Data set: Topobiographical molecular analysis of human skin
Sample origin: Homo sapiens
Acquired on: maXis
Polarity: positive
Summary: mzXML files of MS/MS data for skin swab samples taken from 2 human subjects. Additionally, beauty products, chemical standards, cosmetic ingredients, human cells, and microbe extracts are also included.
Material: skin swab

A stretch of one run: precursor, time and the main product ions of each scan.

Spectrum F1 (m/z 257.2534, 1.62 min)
m/z	RelativeIntensity
82.917	29
91.055	36
95.085	36
97.099	76
101.060	92
103.076	100
109.100	62
117.093	58
123.122	35
125.095	45
129.093	36
136.117	33
139.119	30
143.106	35
145.120	36
149.133	33
150.132	32
153.121	32
159.138	30
163.150	30
167.143	58
181.148	30
186.159	35
187.169	42
195.180	32
197.132	35
201.183	58
213.927	65
215.197	77
219.109	30
219.213	53
231.934	44
233.210	38
236.853	30
241.026	33
241.057	32

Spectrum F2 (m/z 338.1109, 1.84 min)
m/z	RelativeIntensity
171.097	59
228.925	39
278.210	65
279.113	37
299.294	35
321.310	33
327.907	41
338.107	100

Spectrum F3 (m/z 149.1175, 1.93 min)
m/z	RelativeIntensity
89.018	12
96.057	11
97.990	25
104.012	11
105.035	100
105.069	18
109.098	10
110.008	16
113.963	20
116.029	11
116.977	11
117.090	10
119.049	18
119.959	10
120.029	12
121.026	26
123.083	19
125.040	11
127.012	19
128.951	20
129.935	10
130.010	45
130.967	16
131.107	12
131.931	11
131.975	36
132.004	38
134.049	10
135.050	12
138.042	10
141.973	14
145.045	12
146.021	11
147.058	12

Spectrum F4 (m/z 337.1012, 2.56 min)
m/z	RelativeIntensity
102.070	6
116.969	6
136.075	7
211.096	7
219.978	6
237.150	6
295.069	6
335.192	5
337.103	100

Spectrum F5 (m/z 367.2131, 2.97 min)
m/z	RelativeIntensity
96.990	9
109.065	8
123.045	9
185.111	7
191.135	9
235.060	8
236.140	15
237.137	10
243.100	7
270.102	7
311.075	8
315.202	8
349.186	6
365.136	100
365.193	31
367.211	55

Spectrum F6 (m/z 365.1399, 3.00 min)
m/z	RelativeIntensity
120.083	9
151.098	8
157.068	8
164.114	8
197.230	6
201.087	7
205.051	6
215.142	8
233.189	8
243.099	5
249.137	7
268.158	7
310.056	6
311.201	8
345.235	7
347.177	7
363.149	7
365.136	100

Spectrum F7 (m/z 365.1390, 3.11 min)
m/z	RelativeIntensity
137.059	6
147.056	8
155.098	9
169.121	8
196.151	8
201.093	7
215.029	7
227.178	8
259.094	9
289.166	7
291.124	7
319.089	7
336.010	7
363.176	14
365.135	100

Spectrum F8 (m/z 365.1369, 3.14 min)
m/z	RelativeIntensity
101.951	5
105.033	4
114.105	5
133.068	4
135.080	5
152.072	4
168.114	6
185.119	5
189.051	5
193.072	4
203.188	4
207.100	4
218.092	5
243.120	4
246.115	5
249.040	4
251.168	4
275.204	5
282.093	6
294.151	5
303.152	5
309.164	6
313.218	5
344.168	6
347.310	5
351.096	5
363.175	7
363.212	4
365.135	100

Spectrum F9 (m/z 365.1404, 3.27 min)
m/z	RelativeIntensity
121.101	55
191.107	52
213.053	45
216.120	50
233.165	45
249.187	55
251.124	76
273.074	48
275.085	57
292.071	60
309.169	95
327.224	62
347.107	48
363.171	100

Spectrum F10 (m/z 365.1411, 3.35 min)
m/z	RelativeIntensity
123.120	6
128.077	7
135.082	6
150.032	7
201.059	8
205.131	7
207.094	6
221.147	7
251.129	16
269.149	7
270.102	7
282.080	7
293.074	6
309.149	7
329.215	7
345.193	7
349.206	6
363.182	5
363.216	9
365.136	100

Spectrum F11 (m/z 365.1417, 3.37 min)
m/z	RelativeIntensity
107.052	7
108.048	7
124.052	7
150.068	7
153.084	9
180.889	8
185.117	7
235.136	8
251.130	20
291.117	7
323.240	8
333.130	7
350.214	9
360.924	8
362.175	9
362.210	7
363.173	6
363.209	6
365.137	100

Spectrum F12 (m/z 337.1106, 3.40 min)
m/z	RelativeIntensity
107.085	24
141.093	31
149.023	27
151.986	24
161.097	23
235.036	30
235.072	27
335.183	100

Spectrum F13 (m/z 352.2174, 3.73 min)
m/z	RelativeIntensity
133.061	25
175.112	21
195.119	21
253.100	22
312.971	24
327.047	24
330.046	21
334.209	25
344.921	22
350.204	39
352.219	100

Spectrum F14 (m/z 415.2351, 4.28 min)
m/z	RelativeIntensity
90.868	6
105.035	7
124.077	7
125.094	7
132.067	8
143.107	6
153.094	6
167.015	9
171.102	23
189.113	47
197.087	7
227.129	42
228.130	7
238.136	7
244.188	8
245.139	7
253.116	7
261.111	6
267.049	7
313.168	6
321.092	6
343.221	7
345.242	7
381.222	6
397.151	8
397.222	15
413.209	9
415.232	100

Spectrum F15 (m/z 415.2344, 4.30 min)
m/z	RelativeIntensity
97.100	7
105.070	5
111.078	6
125.097	18
126.098	6
133.068	6
141.098	7
143.108	6
145.098	7
153.059	6
153.099	7
155.108	5
171.101	11
181.121	5
189.112	19
190.123	6
197.115	6
203.128	6
226.148	7
227.128	29
228.132	11
229.145	5
230.990	6
241.088	6
284.054	6
303.093	6
348.931	5
356.312	5
368.167	5
379.235	6
380.234	6
397.218	12
398.224	7
399.232	5
413.227	6
415.232	100

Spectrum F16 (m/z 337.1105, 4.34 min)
m/z	RelativeIntensity
195.010	68
265.081	65
281.222	68
283.203	68
286.051	56
307.161	41
331.195	59
335.181	41
335.214	100
335.325	59

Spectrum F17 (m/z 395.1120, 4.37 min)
m/z	RelativeIntensity
131.089	5
141.050	5
143.115	6
151.113	5
171.096	5
177.093	7
190.111	5
268.924	5
288.156	5
332.184	5
335.151	5
335.180	6
351.085	5
355.168	5
357.223	5
359.174	5
363.114	6
365.065	3
377.236	6
380.086	4
380.126	5
393.158	5
393.224	12
395.109	100

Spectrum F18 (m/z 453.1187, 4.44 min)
m/z	RelativeIntensity
127.069	6
145.076	7
146.079	7
147.896	6
167.118	7
175.009	7
207.103	8
207.888	6
230.187	8
232.131	9
242.145	7
248.140	8
249.133	6
297.196	6
305.139	6
342.183	6
392.096	6
423.077	6
437.259	8
438.089	7
439.093	6
450.253	5
451.233	6
453.114	100

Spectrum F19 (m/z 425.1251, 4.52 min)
m/z	RelativeIntensity
95.087	7
109.100	8
149.093	7
156.137	7
174.991	10
201.152	8
211.093	7
215.133	7
218.089	7
256.076	7
321.163	7
331.217	8
353.180	7
365.186	9
384.309	7
389.200	7
395.080	7
405.195	8
405.289	7
409.223	8
410.087	7
410.112	12
410.281	8
411.091	18
423.212	10
423.262	7
425.120	100

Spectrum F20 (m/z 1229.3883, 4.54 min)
m/z	RelativeIntensity
189.127	3
199.065	4
245.148	4
289.105	4
298.074	3
302.170	4
354.677	3
365.224	4
395.075	11
410.098	17
410.817	4
411.107	2
419.425	3
423.106	3
423.176	3
424.104	5
425.054	4
425.121	100
426.121	16
426.215	3
427.128	5
428.125	4
443.123	6
524.157	3
635.437	3
690.836	3
710.380	4
718.932	4
826.242	3
827.252	60
828.249	27
829.257	10
832.275	4
934.702	4
1014.599	3

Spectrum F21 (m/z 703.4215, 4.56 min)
m/z	RelativeIntensity
133.088	7
152.065	6
166.089	7
183.172	5
206.088	6
220.134	6
222.144	6
224.095	5
240.119	6
240.233	100
241.235	27
251.067	3
301.285	64
302.286	25
302.910	6
307.272	8
343.296	4
365.134	3
365.275	22
371.209	6
381.249	3
425.114	3
491.945	7
504.919	5
634.330	6
671.761	5
688.111	6
694.258	7

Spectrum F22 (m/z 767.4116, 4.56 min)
m/z	RelativeIntensity
97.065	3
123.082	4
124.043	3
126.051	7
151.073	3
155.085	3
157.062	3
207.100	3
210.115	3
240.232	20
241.229	6
243.145	3
257.104	3
262.216	6
307.271	19
308.272	5
327.195	3
343.296	5
357.209	3
363.848	2
365.133	22
365.277	100
366.139	8
366.278	28
367.209	2
397.226	3
399.252	2
409.118	3
412.245	3
425.119	7
480.756	3
613.395	3
655.245	3
720.330	3
764.837	3

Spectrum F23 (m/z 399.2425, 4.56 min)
m/z	RelativeIntensity
107.048	37
135.045	32
153.023	39
189.054	35
209.036	37
210.066	34
216.041	40
221.153	44
223.079	37
226.082	45
231.075	35
240.073	34
242.058	48
254.054	40
256.070	53
257.079	39
267.080	47
280.036	50
282.056	34
284.068	44
285.037	37
287.055	39
295.060	48
297.046	40
311.094	40
315.047	50
323.056	37
323.176	55
327.048	39
329.064	69
330.075	52
343.080	100
352.412	39
355.041	37
358.067	35
399.238	55

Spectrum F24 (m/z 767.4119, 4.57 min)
m/z	RelativeIntensity
91.055	5
123.084	5
126.066	5
141.055	5
167.110	6
215.883	5
237.146	6
240.230	10
240.742	4
241.242	4
255.055	5
262.213	7
295.089	4
307.270	12
317.178	5
321.163	5
343.287	5
361.230	5
365.136	16
365.275	100
366.145	7
366.280	34
367.276	14
396.228	5
402.279	6
415.229	6
425.122	11
516.339	5
517.293	6
536.307	6
592.608	5
642.725	5
647.234	6
690.774	5
765.420	5
765.712	5

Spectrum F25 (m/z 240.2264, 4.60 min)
m/z	RelativeIntensity
97.995	30
105.034	29
106.038	54
163.074	100
175.112	32
180.050	37
183.176	46
190.979	43
197.008	70
199.110	32
222.165	33
223.135	33

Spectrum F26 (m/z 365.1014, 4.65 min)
m/z	RelativeIntensity
109.102	8
127.976	7
131.089	8
137.084	8
197.026	8
205.085	7
244.097	9
253.027	8
267.104	8
268.129	8
275.118	8
321.117	8
335.052	8
350.088	6
362.281	10
365.103	100

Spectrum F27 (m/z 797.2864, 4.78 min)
m/z	RelativeIntensity
188.120	11
207.097	7
251.092	7
251.124	9
274.107	5
290.164	8
326.950	9
332.115	7
363.173	8
363.213	8
365.072	9
365.136	100
366.138	28
367.141	12
390.971	8
399.097	8
423.065	5
425.089	29
426.083	13
440.106	10
453.109	11
454.123	11
455.131	37
455.206	6
456.126	12
457.138	7
473.134	9
474.157	9
535.612	9
725.301	9
781.488	7

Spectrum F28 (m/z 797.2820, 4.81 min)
m/z	RelativeIntensity
144.096	5
178.100	5
187.034	5
193.119	6
213.135	7
303.145	5
304.122	5
333.202	6
335.056	5
365.137	100
366.140	24
367.110	5
367.209	8
367.328	6
424.182	5
424.895	5
425.084	19
426.088	12
427.086	5
433.052	7
433.168	5
435.264	5
437.253	6
439.188	5
455.130	42
456.132	17
457.145	9
468.993	6
473.144	7
508.051	5
623.347	5
636.876	7
644.268	5
668.179	5
676.277	5
784.932	6

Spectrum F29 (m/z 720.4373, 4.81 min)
m/z	RelativeIntensity
106.084	7
114.111	6
133.102	5
156.075	6
161.092	6
191.069	5
226.252	5
227.049	6
270.272	7
284.945	6
288.243	6
288.290	100
289.294	27
298.009	5
331.094	5
339.053	5
345.072	5
349.685	6
354.071	5
354.116	5
357.089	8
385.096	12
403.104	74
404.104	18
405.104	5
418.125	11
433.006	6
433.150	68
434.152	33
435.152	11
451.025	5
455.127	8
483.217	5
551.067	6
600.469	5
658.272	5

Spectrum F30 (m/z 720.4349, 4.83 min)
m/z	RelativeIntensity
120.860	7
137.067	5
137.100	6
209.093	6
227.102	5
241.047	5
241.109	6
270.277	5
283.159	6
288.289	56
289.294	25
290.289	5
293.142	6
308.108	7
353.177	5
385.089	6
387.090	5
401.944	6
403.104	36
404.104	15
417.192	6
418.090	6
418.130	5
433.147	100
433.958	6
434.158	26
435.157	5
440.180	6
460.912	5
475.261	5
476.120	5
618.353	5
672.621	6
694.400	5
707.929	5
708.945	5

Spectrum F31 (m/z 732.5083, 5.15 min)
m/z	RelativeIntensity
94.982	2
102.091	2
107.085	4
109.106	2
199.228	2
201.149	2
252.274	4
264.267	3
265.251	2
270.275	3
282.283	9
283.279	3
300.290	6
301.294	2
309.202	3
316.321	26
317.323	6
318.300	100
318.979	2
319.303	28
320.307	8
321.131	3
351.305	2
372.356	2
372.717	2
437.189	2
438.192	3
488.252	2
537.380	2
666.141	2
732.508	4

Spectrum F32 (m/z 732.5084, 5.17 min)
m/z	RelativeIntensity
120.102	14
137.063	7
145.029	12
177.053	8
178.057	8
193.125	6
202.146	8
207.140	6
225.103	7
227.115	6
238.262	7
252.272	6
264.266	9
265.249	7
270.276	9
277.090	6
282.280	8
300.286	11
301.130	6
301.286	7
302.253	8
316.320	66
317.324	13
318.300	100
319.305	31
321.131	6
353.107	7
371.202	6
393.325	6
425.276	6
437.188	29
438.200	5
453.149	6
463.143	7
589.360	6
699.375	6

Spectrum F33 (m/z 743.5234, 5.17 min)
m/z	RelativeIntensity
107.050	5
107.085	6
151.149	6
263.160	5
268.139	4
268.264	100
269.267	15
294.191	5
316.329	5
329.317	76
330.316	20
331.181	6
331.314	3
337.159	5
340.772	6
371.330	12
372.333	5
373.335	5
415.212	13
416.204	6
432.254	3
437.194	11
438.187	4
439.259	5
448.702	5
517.247	5
536.307	4
667.383	5
699.118	5
741.625	4
741.667	6

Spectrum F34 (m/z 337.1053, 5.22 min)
m/z	RelativeIntensity
111.048	5
118.081	5
121.101	5
133.111	5
138.028	6
139.008	5
149.132	5
179.003	6
218.039	5
221.103	5
223.046	5
253.926	5
257.978	5
259.170	5
269.067	6
279.109	5
279.152	5
295.909	5
313.207	5
319.299	5
335.218	43
337.105	100

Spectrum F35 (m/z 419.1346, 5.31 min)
m/z	RelativeIntensity
129.076	7
131.046	6
165.053	8
189.111	8
193.119	7
203.066	6
205.084	6
239.122	6
241.112	7
245.080	8
247.167	6
258.058	6
267.218	6
272.066	6
288.065	6
290.161	8
303.055	8
313.033	11
313.084	8
331.043	10
331.228	7
332.049	6
335.213	7
336.262	9
343.040	6
343.081	6
346.070	6
365.174	6
371.080	11
372.078	6
374.090	7
375.052	8
383.276	6
401.215	6
416.332	6
419.131	100

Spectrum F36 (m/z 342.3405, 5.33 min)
m/z	RelativeIntensity
105.034	4
108.089	5
115.078	4
123.086	4
127.111	4
133.082	4
153.128	5
163.075	12
229.075	4
240.226	3
248.992	4
259.024	3
269.292	3
282.137	4
289.174	5
301.148	4
307.185	3
325.202	8
342.336	100

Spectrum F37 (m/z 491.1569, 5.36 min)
m/z	RelativeIntensity
105.034	17
106.038	3
149.060	16
160.993	3
267.054	6
285.066	4
327.048	2
334.098	100
335.098	13
336.095	4
345.068	3
371.081	6
389.090	5
475.109	17
476.109	5

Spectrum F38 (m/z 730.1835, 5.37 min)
m/z	RelativeIntensity
98.108	6
105.032	5
108.050	5
142.091	5
149.058	38
178.992	4
197.014	10
215.024	12
237.128	5
246.143	5
256.044	5
257.162	5
267.059	8
271.024	5
281.052	5
284.073	5
285.086	6
294.028	7
314.701	6
327.062	5
327.238	6
337.103	7
345.059	5
357.130	5
389.086	5
415.064	5
416.066	49
417.064	5
434.076	100
435.081	24
436.069	5
437.077	5
438.057	6
494.347	5
631.249	7
730.180	8

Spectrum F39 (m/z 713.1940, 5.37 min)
m/z	RelativeIntensity
95.046	9
105.034	32
119.087	11
135.077	12
149.063	26
149.903	8
150.069	8
161.994	9
169.015	10
173.094	11
177.119	8
179.007	9
180.002	8
194.980	10
197.013	28
215.022	13
243.136	9
245.030	9
245.058	8
247.154	9
249.046	17
269.103	9
279.295	9
295.050	9
337.107	21
342.054	9
399.074	100
400.079	40
401.229	14
407.214	9
417.085	75
418.088	23
435.241	9
506.323	9
556.283	9
559.138	14

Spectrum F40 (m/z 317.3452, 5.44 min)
m/z	RelativeIntensity
100.085	7
102.094	7
105.033	24
106.038	12
111.118	13
120.094	8
125.135	7
126.138	8
131.087	8
135.118	8
139.114	10
147.114	7
147.145	7
149.061	100
150.063	17
155.104	12
155.140	7
156.149	7
159.968	8
162.055	7
165.130	11
167.146	7
171.133	7
179.148	11
189.164	7
193.163	7
212.172	7
217.191	11
245.222	10
246.230	9
253.259	10
263.235	8
264.233	7
281.251	7
299.311	7
308.154	8
